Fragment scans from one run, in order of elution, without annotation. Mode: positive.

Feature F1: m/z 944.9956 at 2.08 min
944.998(1.000)
941.310(0.381)
923.038(0.453)
922.997(0.423)
922.006(0.518)
882.760(0.411)
880.122(0.310)
814.169(0.274)
767.753(0.322)
709.889(0.328)
629.817(0.363)
623.675(0.280)
612.855(0.322)
598.535(0.310)
545.081(0.328)
536.243(0.292)
459.074(0.292)
176.033(0.399)

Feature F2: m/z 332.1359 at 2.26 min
319.091(0.078)
192.888(0.119)
190.059(0.108)
166.057(0.091)
154.068(0.104)
153.021(0.085)
150.035(0.104)
149.032(1.000)
104.997(0.127)

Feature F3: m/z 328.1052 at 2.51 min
311.116(0.050)
310.095(0.119)
283.070(0.097)
282.061(0.194)
256.083(0.069)
245.053(0.046)
238.067(1.000)
236.053(0.046)
212.083(0.151)
210.074(0.161)
210.034(0.205)
197.085(0.047)
184.050(0.046)
183.118(0.060)
182.037(0.159)
169.848(0.063)
116.967(0.046)
97.956(0.062)

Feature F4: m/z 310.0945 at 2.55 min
310.090(0.201)
282.060(0.128)
240.072(0.104)
239.071(0.258)
238.098(0.088)
238.067(1.000)
211.039(0.163)
210.072(0.155)
210.037(0.186)
198.024(0.093)
188.047(0.109)
183.064(0.134)
183.045(0.115)
182.038(0.395)
180.064(0.090)
169.009(0.082)
140.020(0.085)
116.969(0.122)

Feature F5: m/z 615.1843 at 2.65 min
448.913(0.046)
446.095(0.044)
426.948(0.047)
379.036(0.044)
338.099(0.167)
337.173(0.055)
337.092(1.000)
333.233(0.056)
318.924(0.051)
311.109(0.053)
303.055(0.047)
301.113(0.063)
301.057(0.254)
277.084(0.045)
277.061(0.049)
276.935(0.044)
226.018(0.048)
130.036(0.059)

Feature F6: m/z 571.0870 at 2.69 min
314.988(0.039)
314.012(0.041)
311.017(0.047)
303.054(0.141)
302.100(0.046)
302.062(0.276)
301.059(1.000)
298.157(0.044)
294.998(0.077)
292.999(0.358)
292.744(0.044)
282.247(0.041)
277.114(0.049)
226.009(0.047)
219.039(0.039)
152.049(0.043)
149.038(0.040)
102.941(0.045)

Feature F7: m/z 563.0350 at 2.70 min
363.003(0.033)
344.990(0.036)
294.996(0.119)
294.004(0.100)
293.000(1.000)
199.931(0.041)
155.983(0.040)
108.011(0.031)

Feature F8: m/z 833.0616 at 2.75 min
629.104(0.108)
606.989(0.116)
563.034(0.120)
511.012(0.106)
451.253(0.108)
449.022(0.106)
438.086(0.116)
435.934(0.112)
337.092(0.136)
311.009(0.200)
310.983(0.132)
295.003(0.180)
292.999(1.000)
287.870(0.118)
233.996(0.128)
154.053(0.106)
134.970(0.168)
50.038(0.112)

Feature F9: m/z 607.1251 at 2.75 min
550.212(0.108)
489.031(0.089)
459.952(0.096)
422.916(0.124)
394.376(0.089)
389.982(0.089)
338.097(0.449)
337.092(1.000)
332.080(0.115)
314.978(0.182)
295.137(0.086)
293.111(0.114)
292.993(0.105)
199.066(0.086)
195.214(0.096)
195.003(0.112)
144.976(0.105)
140.871(0.091)

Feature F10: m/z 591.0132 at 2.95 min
325.001(0.037)
309.988(0.034)
308.987(0.320)
307.992(0.153)
306.990(1.000)

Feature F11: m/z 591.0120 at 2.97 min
587.864(0.181)
581.016(0.155)
459.066(0.136)
442.065(0.139)
411.805(0.168)
410.861(0.142)
404.943(0.147)
330.980(0.144)
330.155(0.155)
314.121(0.136)
306.989(1.000)
302.066(0.150)
285.157(0.136)
265.163(0.136)
221.113(0.150)
215.920(0.160)
132.957(0.136)
97.957(0.181)

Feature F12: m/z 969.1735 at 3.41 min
661.245(0.129)
661.102(0.171)
660.107(0.559)
659.160(0.150)
659.096(0.867)
579.833(0.113)
578.489(0.120)
513.126(0.113)
356.040(0.124)
355.031(0.584)
347.088(0.118)
335.054(0.120)
334.052(0.154)
333.050(1.000)
331.048(0.126)
329.181(0.124)
311.070(0.148)
231.146(0.133)

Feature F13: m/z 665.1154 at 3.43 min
659.090(0.148)
627.240(0.157)
508.987(0.154)
495.294(0.163)
403.053(0.163)
385.055(0.166)
355.084(0.166)
355.030(1.000)
354.172(0.169)
350.027(0.271)
335.068(0.232)
333.106(0.289)
333.049(0.539)
283.066(0.181)
240.842(0.163)
231.775(0.163)
231.732(0.202)
139.055(0.202)

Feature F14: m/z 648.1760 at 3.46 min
479.038(0.071)
388.950(0.073)
368.177(0.069)
355.030(0.075)
339.097(0.085)
338.096(0.280)
337.093(0.923)
337.025(0.080)
335.052(0.115)
334.050(0.347)
333.050(1.000)
302.111(0.084)
222.119(0.071)
217.140(0.080)
149.039(0.073)
133.056(0.074)
126.020(0.080)
125.055(0.097)

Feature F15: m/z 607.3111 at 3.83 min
362.962(0.146)
354.958(0.141)
343.848(0.116)
337.094(0.114)
336.890(0.114)
316.999(0.153)
279.179(0.547)
279.083(0.114)
278.175(1.000)
271.102(0.139)
217.090(0.135)
204.026(0.139)
180.983(0.148)
129.042(0.118)
119.058(0.116)
117.045(0.116)
96.885(0.123)
73.925(0.118)

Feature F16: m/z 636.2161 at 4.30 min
475.142(0.111)
357.191(0.117)
353.013(0.132)
345.140(0.115)
325.161(0.122)
323.099(0.260)
322.092(1.000)
313.107(0.113)
288.879(0.113)
286.693(0.143)
277.101(0.197)
259.101(0.151)
245.969(0.113)
242.096(0.111)
234.114(0.113)
184.053(0.122)
155.043(0.371)
134.969(0.109)

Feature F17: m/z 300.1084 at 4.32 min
287.098(0.136)
286.097(0.045)
269.082(0.254)
268.123(0.123)
268.079(1.000)
218.049(0.107)
213.087(0.150)
212.088(0.415)
201.060(0.168)
189.066(0.187)
185.090(0.136)
184.089(0.289)
182.078(0.174)
143.053(0.150)
134.973(0.131)
128.028(0.134)
107.913(0.078)
76.895(0.118)

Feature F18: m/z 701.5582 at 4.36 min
601.009(0.091)
428.021(0.094)
365.276(0.098)
339.282(0.141)
316.143(0.086)
290.049(0.094)
265.245(0.087)
262.238(0.087)
249.107(0.087)
217.108(0.090)
209.057(0.083)
185.052(0.105)
184.049(1.000)
175.009(0.115)
167.097(0.086)
133.988(0.086)
124.967(0.084)
50.917(0.105)

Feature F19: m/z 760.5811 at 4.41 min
658.399(0.153)
650.990(0.148)
642.109(0.167)
577.518(0.122)
500.368(0.139)
460.924(0.148)
394.383(0.163)
358.123(0.115)
347.118(0.124)
346.030(0.136)
307.964(0.122)
289.119(0.120)
247.994(0.136)
185.049(0.144)
184.050(1.000)
145.029(0.148)
129.069(0.146)
104.021(0.127)

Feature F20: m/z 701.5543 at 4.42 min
475.827(0.125)
467.018(0.108)
441.856(0.106)
373.180(0.119)
364.240(0.121)
357.066(0.106)
340.263(0.129)
339.276(0.191)
264.248(0.289)
203.084(0.104)
185.054(0.216)
184.084(0.160)
184.051(1.000)
179.089(0.118)
162.024(0.123)
124.968(0.104)
111.084(0.110)
104.074(0.123)

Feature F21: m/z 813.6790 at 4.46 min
627.508(0.111)
482.297(0.109)
470.690(0.107)
373.041(0.123)
297.052(0.105)
292.088(0.109)
264.257(0.107)
250.901(0.115)
246.097(0.127)
205.075(0.147)
204.060(0.129)
185.051(0.121)
184.050(1.000)
167.017(0.133)
161.005(0.129)
136.049(0.125)
110.034(0.109)
56.053(0.151)

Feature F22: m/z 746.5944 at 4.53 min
744.593(0.082)
653.005(0.084)
638.437(0.099)
605.542(0.214)
591.195(0.094)
577.515(0.149)
476.304(0.093)
435.212(0.093)
420.312(0.081)
393.188(0.084)
336.113(0.200)
315.123(0.090)
314.123(0.234)
268.130(0.096)
231.043(0.096)
186.052(0.082)
184.050(1.000)
136.054(0.127)

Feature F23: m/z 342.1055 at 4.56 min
342.104(0.326)
334.083(0.197)
333.100(0.092)
329.096(0.101)
328.090(0.361)
319.080(0.098)
316.073(0.111)
314.074(0.315)
305.070(0.182)
298.055(0.087)
294.087(0.148)
286.089(0.182)
277.079(0.114)
276.076(0.172)
269.083(0.189)
268.081(1.000)
258.064(0.092)
212.088(0.161)

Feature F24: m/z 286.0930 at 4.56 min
286.091(0.108)
270.090(0.047)
269.084(0.149)
268.081(1.000)
264.134(0.030)
240.085(0.039)
228.001(0.036)
214.093(0.036)
213.088(0.124)
212.086(0.521)
199.867(0.033)
196.089(0.040)
195.073(0.031)
185.091(0.194)
184.089(0.716)
168.056(0.052)
167.043(0.050)
156.054(0.054)

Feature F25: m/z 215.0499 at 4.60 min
213.084(0.448)
212.087(0.876)
198.935(0.422)
196.093(0.461)
185.089(0.273)
184.088(1.000)
181.135(0.318)
175.093(0.377)
173.060(0.247)
172.084(0.344)
171.070(0.390)
169.061(0.636)
160.151(0.377)
141.992(0.520)
141.100(0.416)
129.033(0.403)
78.061(0.279)
57.960(0.409)

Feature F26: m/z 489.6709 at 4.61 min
398.070(0.102)
353.955(0.095)
343.112(0.146)
342.104(1.000)
337.102(0.104)
336.107(0.256)
334.096(0.130)
333.661(0.102)
333.226(0.098)
333.104(0.192)
328.091(0.194)
319.081(0.116)
268.084(0.098)
266.164(0.112)
178.098(0.115)
170.946(0.115)
152.019(0.110)
102.031(0.129)

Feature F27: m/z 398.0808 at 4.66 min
398.076(0.190)
378.061(0.103)
338.216(0.123)
338.146(0.106)
337.169(0.087)
337.109(0.465)
336.109(1.000)
334.090(0.093)
319.844(0.090)
316.306(0.097)
316.069(0.098)
311.098(0.088)
286.098(0.092)
274.143(0.126)
268.079(0.378)
223.906(0.103)
213.031(0.093)
186.041(0.141)

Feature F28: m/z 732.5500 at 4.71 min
732.558(0.122)
591.561(0.144)
523.376(0.091)
494.046(0.090)
339.283(0.225)
337.259(0.112)
337.211(0.097)
310.751(0.091)
302.677(0.097)
185.881(0.081)
184.050(1.000)
175.108(0.110)
146.975(0.087)
144.099(0.098)
141.107(0.095)
98.949(0.088)
95.017(0.080)
86.060(0.088)

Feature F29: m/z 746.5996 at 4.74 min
746.603(0.090)
744.553(0.074)
607.556(0.086)
606.546(0.119)
605.542(0.156)
406.168(0.070)
228.118(0.072)
223.140(0.072)
204.099(0.074)
184.050(1.000)
174.103(0.070)
134.976(0.073)
133.953(0.072)
124.969(0.068)
123.084(0.068)
117.150(0.066)
98.884(0.094)
97.063(0.066)

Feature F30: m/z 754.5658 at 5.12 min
697.501(0.100)
613.550(0.225)
591.553(0.137)
571.539(0.099)
571.458(0.110)
549.483(0.144)
390.265(0.137)
361.265(0.357)
340.281(0.142)
339.276(0.158)
338.268(0.147)
337.263(0.180)
194.987(0.120)
184.050(1.000)
175.125(0.105)
121.069(0.182)
121.032(0.108)
109.067(0.121)

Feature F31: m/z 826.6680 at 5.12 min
826.660(0.170)
824.658(0.230)
727.583(0.114)
645.477(0.120)
521.128(0.133)
503.530(0.118)
423.088(0.174)
382.259(0.112)
334.137(0.116)
264.247(0.116)
245.888(0.159)
203.152(0.112)
185.051(0.316)
184.088(0.151)
184.050(1.000)
179.153(0.116)
176.047(0.166)
124.966(0.237)

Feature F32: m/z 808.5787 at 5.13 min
806.582(0.067)
806.550(0.105)
804.572(0.057)
754.540(0.062)
704.486(0.059)
623.499(0.061)
606.554(0.087)
389.295(0.058)
367.125(0.059)
363.301(0.061)
337.260(0.100)
207.977(0.090)
185.053(0.079)
184.049(1.000)
162.972(0.067)
150.986(0.064)
146.957(0.106)
103.888(0.057)

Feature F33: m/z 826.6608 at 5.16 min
826.666(0.139)
741.494(0.072)
538.298(0.092)
526.875(0.075)
487.327(0.071)
314.058(0.081)
292.088(0.070)
255.041(0.082)
215.167(0.072)
197.021(0.078)
190.987(0.078)
185.052(0.127)
184.080(0.072)
184.049(1.000)
163.984(0.088)
146.953(0.072)
95.044(0.082)
86.058(0.072)

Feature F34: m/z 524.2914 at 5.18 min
522.590(0.253)
419.151(0.102)
354.277(0.087)
340.276(0.090)
339.276(0.244)
337.099(0.096)
314.118(0.096)
307.013(0.081)
289.072(0.085)
266.239(0.087)
184.050(1.000)
172.998(0.094)
157.091(0.097)
154.985(0.161)
134.970(0.088)
121.067(0.096)
86.057(0.105)
69.047(0.099)

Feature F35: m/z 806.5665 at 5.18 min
806.571(0.113)
753.543(0.091)
749.514(0.115)
745.478(0.086)
565.023(0.100)
540.196(0.085)
524.314(0.116)
387.276(0.098)
337.258(0.109)
313.181(0.091)
299.232(0.085)
211.945(0.085)
185.009(0.089)
184.050(1.000)
124.971(0.086)
105.034(0.096)
86.054(0.102)
85.050(0.095)

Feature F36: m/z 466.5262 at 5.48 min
466.530(1.000)
464.272(0.116)
355.069(0.116)
337.090(0.103)
307.183(0.103)
295.936(0.127)
289.071(0.094)
256.080(0.118)
248.808(0.137)
242.265(0.118)
223.086(0.099)
179.043(0.112)
176.036(0.131)
173.071(0.099)
165.067(0.101)
153.117(0.118)
153.048(0.094)
81.030(0.135)

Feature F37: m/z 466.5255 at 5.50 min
466.525(1.000)
432.834(0.132)
425.163(0.090)
347.096(0.097)
339.193(0.080)
321.147(0.118)
317.021(0.125)
292.292(0.147)
269.744(0.121)
269.058(0.154)
262.164(0.140)
256.249(0.095)
222.063(0.140)
142.965(0.102)
135.972(0.137)
123.057(0.154)
120.023(0.130)
108.045(0.092)

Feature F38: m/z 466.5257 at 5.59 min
466.527(1.000)
448.327(0.100)
399.171(0.085)
390.033(0.083)
386.277(0.068)
319.212(0.068)
294.307(0.085)
270.302(0.090)
252.068(0.092)
243.122(0.083)
242.273(0.064)
237.132(0.064)
214.232(0.086)
205.106(0.107)
193.911(0.090)
185.112(0.085)
125.060(0.075)
81.031(0.100)

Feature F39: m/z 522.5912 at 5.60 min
522.591(1.000)
520.252(0.113)
497.238(0.083)
478.785(0.083)
423.141(0.091)
409.114(0.081)
341.285(0.151)
339.282(0.127)
308.345(0.109)
270.304(0.103)
264.041(0.099)
223.104(0.087)
184.049(0.227)
181.023(0.115)
153.105(0.121)
151.089(0.129)
140.041(0.103)
104.084(0.101)

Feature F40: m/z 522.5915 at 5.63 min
522.589(1.000)
384.899(0.121)
354.285(0.106)
349.341(0.092)
346.963(0.097)
281.320(0.111)
271.317(0.100)
270.309(0.195)
268.104(0.090)
258.095(0.097)
226.233(0.113)
223.999(0.093)
206.213(0.092)
184.048(0.560)
177.144(0.106)
104.075(0.097)
98.949(0.107)
95.048(0.121)

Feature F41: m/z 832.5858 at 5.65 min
832.576(0.082)
830.604(0.058)
830.540(0.059)
776.588(0.166)
775.609(0.053)
748.537(0.053)
652.599(0.063)
520.506(0.055)
504.320(0.069)
494.546(0.059)
389.298(0.063)
361.266(0.135)
236.099(0.057)
185.052(0.089)
184.050(1.000)
98.949(0.054)
91.016(0.062)
84.898(0.072)

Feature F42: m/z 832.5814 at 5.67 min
783.549(0.078)
777.595(0.065)
776.579(0.207)
775.556(0.079)
774.625(0.062)
773.536(0.089)
771.614(0.073)
768.613(0.074)
747.483(0.072)
652.595(0.068)
650.582(0.061)
647.497(0.107)
645.485(0.076)
575.495(0.081)
331.316(0.062)
219.195(0.065)
185.053(0.087)
184.050(1.000)

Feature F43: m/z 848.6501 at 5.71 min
848.653(0.086)
846.626(0.054)
844.619(0.080)
807.994(0.068)
793.502(0.054)
790.577(0.062)
768.525(0.055)
725.573(0.086)
591.512(0.052)
466.254(0.056)
385.281(0.053)
366.120(0.080)
342.765(0.061)
201.094(0.060)
185.053(0.090)
184.050(1.000)
146.952(0.087)
130.040(0.065)

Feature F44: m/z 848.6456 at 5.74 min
848.651(0.175)
846.639(0.076)
845.625(0.068)
807.975(0.071)
790.623(0.070)
789.575(0.071)
788.552(0.055)
782.548(0.069)
643.590(0.056)
299.239(0.077)
245.218(0.057)
204.065(0.059)
185.055(0.114)
184.051(1.000)
166.968(0.063)
147.187(0.057)
146.949(0.060)
124.971(0.081)

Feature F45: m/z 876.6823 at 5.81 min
876.686(0.142)
874.653(0.142)
872.648(0.136)
856.469(0.120)
815.672(0.118)
804.019(0.107)
749.499(0.114)
734.564(0.107)
725.559(0.107)
313.262(0.107)
282.997(0.122)
272.090(0.111)
264.255(0.131)
210.142(0.103)
193.236(0.109)
184.050(1.000)
146.955(0.292)
86.062(0.132)

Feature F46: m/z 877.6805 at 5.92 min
877.682(0.121)
875.657(0.117)
874.668(0.209)
817.586(0.088)
816.591(0.068)
815.598(0.089)
806.559(0.085)
690.658(0.075)
666.469(0.067)
603.528(0.138)
601.522(0.105)
542.486(0.079)
204.074(0.082)
187.065(0.069)
185.052(0.156)
184.050(1.000)
120.936(0.067)
88.109(0.071)

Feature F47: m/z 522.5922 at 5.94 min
522.590(1.000)
520.729(0.020)
520.583(0.038)
515.299(0.031)
514.469(0.021)
511.093(0.025)
505.728(0.024)
504.615(0.021)
446.742(0.021)
401.104(0.020)
342.099(0.021)
270.302(0.057)
262.225(0.025)
217.067(0.026)
183.191(0.021)
159.044(0.024)
133.068(0.025)
89.076(0.029)

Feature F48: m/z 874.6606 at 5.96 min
874.662(0.303)
815.587(0.105)
805.553(0.079)
755.525(0.087)
726.557(0.086)
725.545(0.139)
708.524(0.091)
615.565(0.083)
568.643(0.079)
536.478(0.084)
534.546(0.087)
355.225(0.093)
336.103(0.077)
313.255(0.118)
243.193(0.088)
185.055(0.087)
184.049(1.000)
91.016(0.086)

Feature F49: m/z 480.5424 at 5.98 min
480.539(1.000)
419.249(0.070)
355.056(0.077)
351.160(0.087)
337.088(0.082)
309.278(0.071)
300.047(0.120)
299.047(0.278)
285.027(0.075)
282.030(0.079)
225.024(0.092)
223.043(0.241)
184.045(0.079)
138.884(0.108)
133.060(0.071)
132.904(0.075)
123.084(0.071)
85.063(0.128)

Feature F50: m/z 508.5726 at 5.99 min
508.573(1.000)
506.515(0.085)
506.394(0.073)
503.789(0.082)
492.546(0.082)
486.595(0.094)
470.358(0.078)
464.538(0.076)
312.306(0.094)
300.306(0.117)
281.253(0.126)
270.302(0.121)
256.246(0.146)
252.258(0.094)
242.270(0.094)
227.059(0.071)
223.140(0.105)
184.053(0.092)

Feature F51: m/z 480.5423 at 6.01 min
480.542(1.000)
462.561(0.107)
448.264(0.096)
387.196(0.098)
356.061(0.095)
299.046(0.104)
281.038(0.096)
268.009(0.111)
260.233(0.104)
229.999(0.107)
228.214(0.098)
227.191(0.095)
225.025(0.215)
224.037(0.111)
223.045(0.172)
211.103(0.104)
207.025(0.096)
110.057(0.109)

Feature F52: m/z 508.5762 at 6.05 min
508.578(1.000)
506.685(0.102)
492.489(0.104)
453.512(0.125)
404.224(0.104)
353.287(0.104)
353.171(0.117)
349.214(0.098)
285.325(0.113)
283.277(0.132)
269.248(0.132)
266.274(0.115)
256.242(0.091)
253.269(0.134)
228.860(0.096)
197.060(0.111)
90.057(0.098)
89.018(0.106)

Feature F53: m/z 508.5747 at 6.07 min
508.574(1.000)
504.459(0.089)
460.183(0.068)
450.495(0.079)
431.311(0.086)
381.188(0.082)
363.274(0.082)
285.312(0.089)
284.279(0.095)
270.303(0.075)
268.280(0.068)
256.279(0.104)
170.988(0.100)
161.034(0.104)
151.084(0.104)
124.083(0.091)
95.097(0.072)
85.059(0.118)

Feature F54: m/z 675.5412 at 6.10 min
673.505(0.073)
576.526(0.074)
438.287(0.080)
395.226(0.076)
389.296(0.080)
365.140(0.102)
337.267(0.090)
311.243(0.121)
290.988(0.070)
283.271(0.071)
264.250(0.083)
258.865(0.110)
197.108(0.086)
185.054(0.113)
184.102(0.077)
184.049(1.000)
117.041(0.073)
104.072(0.084)

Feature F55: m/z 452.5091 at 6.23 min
452.513(1.000)
446.314(0.083)
422.141(0.081)
404.316(0.125)
341.218(0.121)
318.662(0.084)
258.261(0.102)
242.295(0.104)
242.224(0.104)
239.124(0.119)
215.240(0.086)
213.232(0.079)
187.010(0.123)
148.997(0.084)
140.002(0.107)
125.024(0.094)
89.026(0.115)
87.005(0.140)

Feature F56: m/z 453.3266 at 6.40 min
444.275(0.187)
405.056(0.221)
345.070(0.273)
340.344(0.177)
308.331(0.246)
283.254(0.201)
270.290(0.232)
242.261(0.204)
228.208(0.170)
214.226(0.221)
200.174(0.339)
198.209(0.201)
189.104(0.225)
188.089(0.187)
188.023(0.194)
187.016(1.000)
171.016(0.183)
107.037(0.215)

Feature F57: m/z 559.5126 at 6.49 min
559.515(1.000)
556.549(0.078)
458.461(0.091)
403.337(0.088)
369.296(0.094)
368.189(0.103)
318.847(0.080)
316.784(0.086)
298.291(0.099)
298.205(0.078)
280.244(0.097)
210.088(0.096)
210.065(0.083)
197.236(0.078)
180.093(0.081)
165.029(0.080)
130.065(0.132)
97.070(0.102)

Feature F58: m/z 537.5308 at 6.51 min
520.595(0.092)
499.261(0.139)
300.291(0.099)
299.288(0.198)
289.092(0.101)
283.299(0.099)
283.269(0.337)
282.264(1.000)
281.281(0.306)
281.163(0.090)
270.300(0.090)
268.306(0.092)
256.242(0.105)
239.757(0.101)
150.079(0.108)
133.058(0.096)
109.041(0.095)
74.896(0.105)

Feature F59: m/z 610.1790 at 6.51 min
608.519(0.171)
607.507(0.129)
418.990(0.229)
357.060(0.140)
356.057(0.421)
355.059(1.000)
314.262(0.179)
309.264(0.154)
299.048(0.556)
286.992(0.137)
284.995(0.223)
281.037(0.129)
240.072(0.223)
239.116(0.129)
239.076(0.238)
226.048(0.142)
183.826(0.133)
149.015(0.298)

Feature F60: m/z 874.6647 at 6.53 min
874.668(0.303)
872.645(0.136)
817.598(0.073)
816.594(0.124)
815.585(0.135)
812.560(0.072)
671.620(0.060)
494.558(0.083)
431.351(0.061)
411.704(0.060)
283.987(0.093)
281.083(0.059)
185.059(0.059)
184.051(1.000)
146.955(0.097)
133.060(0.066)
124.969(0.072)
83.026(0.058)

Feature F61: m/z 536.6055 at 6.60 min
536.605(0.737)
521.570(0.119)
493.542(0.111)
492.546(0.135)
310.294(0.278)
300.289(0.224)
299.293(0.430)
297.275(0.115)
283.265(0.424)
282.265(1.000)
281.276(0.461)
263.256(0.115)
262.241(0.141)
253.861(0.120)
240.303(0.107)
190.921(0.106)
177.085(0.120)
81.027(0.111)

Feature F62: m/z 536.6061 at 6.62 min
536.605(1.000)
520.566(0.096)
517.580(0.112)
492.527(0.129)
299.289(0.346)
298.315(0.105)
285.326(0.100)
284.314(0.133)
284.272(0.227)
283.267(0.400)
282.264(0.915)
281.282(0.154)
280.255(0.096)
274.163(0.092)
264.302(0.097)
240.253(0.090)
161.074(0.093)
127.080(0.100)

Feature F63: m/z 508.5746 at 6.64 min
508.575(1.000)
506.837(0.026)
506.546(0.106)
473.030(0.029)
464.354(0.031)
461.719(0.030)
423.027(0.034)
397.390(0.028)
363.906(0.029)
360.890(0.029)
284.290(0.028)
282.297(0.049)
270.298(0.032)
256.288(0.085)
256.250(0.029)
242.265(0.028)
165.057(0.031)
88.036(0.030)

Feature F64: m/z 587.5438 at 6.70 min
587.542(1.000)
574.361(0.102)
556.127(0.125)
525.544(0.098)
474.303(0.100)
393.114(0.116)
313.259(0.100)
313.189(0.106)
297.268(0.116)
287.263(0.104)
284.246(0.127)
255.212(0.121)
183.035(0.108)
149.106(0.121)
148.057(0.158)
138.025(0.112)
134.062(0.114)
102.033(0.110)

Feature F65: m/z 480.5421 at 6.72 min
480.543(1.000)
478.528(0.023)
464.516(0.027)
412.854(0.025)
336.996(0.025)
299.297(0.025)
284.278(0.026)
258.263(0.027)
256.278(0.048)
256.246(0.039)
254.263(0.042)
242.260(0.041)
229.220(0.033)
228.214(0.034)
182.078(0.022)
95.054(0.030)
85.061(0.023)
83.012(0.024)

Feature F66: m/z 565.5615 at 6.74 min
418.964(0.135)
408.356(0.284)
328.327(0.131)
327.325(0.240)
312.338(0.133)
311.348(0.140)
311.300(0.238)
310.298(0.579)
309.315(0.164)
299.289(0.153)
283.268(0.225)
282.266(1.000)
281.276(0.133)
167.158(0.144)
140.077(0.122)
133.067(0.122)
123.007(0.135)
100.943(0.131)

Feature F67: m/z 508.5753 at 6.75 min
508.573(1.000)
506.552(0.030)
492.492(0.024)
464.515(0.044)
446.922(0.020)
322.335(0.025)
312.257(0.020)
278.277(0.018)
271.310(0.023)
270.297(0.047)
257.909(0.022)
256.242(0.024)
254.267(0.020)
243.267(0.020)
228.214(0.019)
216.911(0.019)
181.786(0.027)
133.055(0.021)

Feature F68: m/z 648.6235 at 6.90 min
630.624(0.199)
612.592(0.103)
338.256(0.093)
327.222(0.093)
282.265(0.220)
275.208(0.096)
265.253(0.415)
264.252(1.000)
263.240(0.133)
262.229(0.229)
262.157(0.097)
252.253(0.195)
251.248(0.096)
245.193(0.103)
185.087(0.100)
184.047(0.132)
149.104(0.094)
105.038(0.133)

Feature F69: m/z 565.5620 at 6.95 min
563.579(0.127)
548.565(0.165)
520.590(0.236)
408.353(0.141)
383.275(0.139)
327.323(0.354)
311.301(0.375)
310.297(0.865)
309.312(0.382)
299.292(0.479)
283.268(0.238)
282.265(1.000)
281.282(0.156)
196.960(0.129)
140.077(0.141)
125.044(0.171)
75.912(0.177)
57.959(0.127)

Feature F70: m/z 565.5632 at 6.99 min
563.360(0.093)
391.327(0.082)
328.325(0.089)
327.329(0.160)
310.298(0.662)
309.310(0.123)
299.292(0.298)
296.728(0.104)
283.266(0.276)
282.719(0.094)
282.264(1.000)
281.279(0.275)
243.755(0.082)
197.136(0.093)
145.070(0.085)
135.086(0.083)
132.073(0.100)
89.024(0.087)

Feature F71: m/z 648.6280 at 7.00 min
551.343(0.090)
536.332(0.074)
523.591(0.079)
492.507(0.078)
430.803(0.084)
336.127(0.085)
283.268(0.122)
282.264(0.265)
281.237(0.071)
269.212(0.084)
265.256(0.242)
264.253(1.000)
262.239(0.270)
252.250(0.235)
236.222(0.075)
233.969(0.075)
219.167(0.080)
95.050(0.079)

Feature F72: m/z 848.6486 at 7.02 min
848.652(0.204)
846.636(0.148)
845.610(0.071)
791.568(0.080)
789.571(0.157)
787.552(0.168)
786.561(0.071)
782.556(0.081)
781.558(0.081)
780.544(0.096)
721.476(0.122)
185.054(0.142)
184.050(1.000)
146.954(0.132)
117.058(0.101)
105.001(0.071)
104.005(0.071)
86.061(0.112)

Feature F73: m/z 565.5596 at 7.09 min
453.232(0.129)
409.378(0.123)
328.222(0.115)
327.331(0.270)
311.298(0.245)
310.297(1.000)
309.312(0.153)
299.300(0.437)
299.043(0.119)
283.268(0.336)
282.265(0.727)
281.283(0.412)
273.173(0.115)
264.251(0.115)
262.937(0.117)
241.837(0.113)
184.053(0.159)
90.944(0.121)

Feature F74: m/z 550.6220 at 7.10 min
550.626(1.000)
534.555(0.045)
508.539(0.062)
299.330(0.054)
298.332(0.084)
298.167(0.059)
296.237(0.053)
286.132(0.053)
270.303(0.077)
268.280(0.076)
250.247(0.042)
224.875(0.046)
185.065(0.065)
183.180(0.044)
149.035(0.099)
115.048(0.058)
109.073(0.050)
107.014(0.042)

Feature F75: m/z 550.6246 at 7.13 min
550.623(1.000)
530.950(0.069)
508.529(0.079)
473.330(0.068)
298.330(0.102)
296.282(0.072)
288.278(0.078)
284.292(0.073)
271.301(0.066)
270.300(0.067)
267.255(0.073)
266.268(0.097)
167.042(0.071)
149.035(0.116)
107.015(0.122)
103.973(0.086)
89.022(0.078)
87.005(0.077)

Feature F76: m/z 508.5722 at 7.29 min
508.576(1.000)
506.535(0.055)
453.118(0.064)
434.855(0.055)
365.181(0.057)
326.794(0.060)
297.231(0.074)
284.315(0.059)
284.272(0.066)
282.973(0.083)
256.246(0.063)
242.276(0.066)
241.299(0.089)
211.002(0.071)
189.947(0.062)
185.867(0.089)
158.130(0.072)
113.022(0.064)

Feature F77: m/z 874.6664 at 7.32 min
874.658(0.155)
872.643(0.118)
817.638(0.087)
817.589(0.146)
816.595(0.107)
815.589(0.181)
809.587(0.089)
808.575(0.110)
728.509(0.116)
669.597(0.104)
617.535(0.083)
337.096(0.114)
185.062(0.085)
184.049(1.000)
165.139(0.090)
147.960(0.082)
146.954(0.090)
79.951(0.086)

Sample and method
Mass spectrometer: maXis
Preparation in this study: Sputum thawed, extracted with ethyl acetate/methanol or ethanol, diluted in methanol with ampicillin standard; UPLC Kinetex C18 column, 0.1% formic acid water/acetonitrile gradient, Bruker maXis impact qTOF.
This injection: run type: pooled QC; method: C18 reversed-phase, positive ESI, maXis qTOF
Title: Cross Sectional CF Sputum Samples
Repository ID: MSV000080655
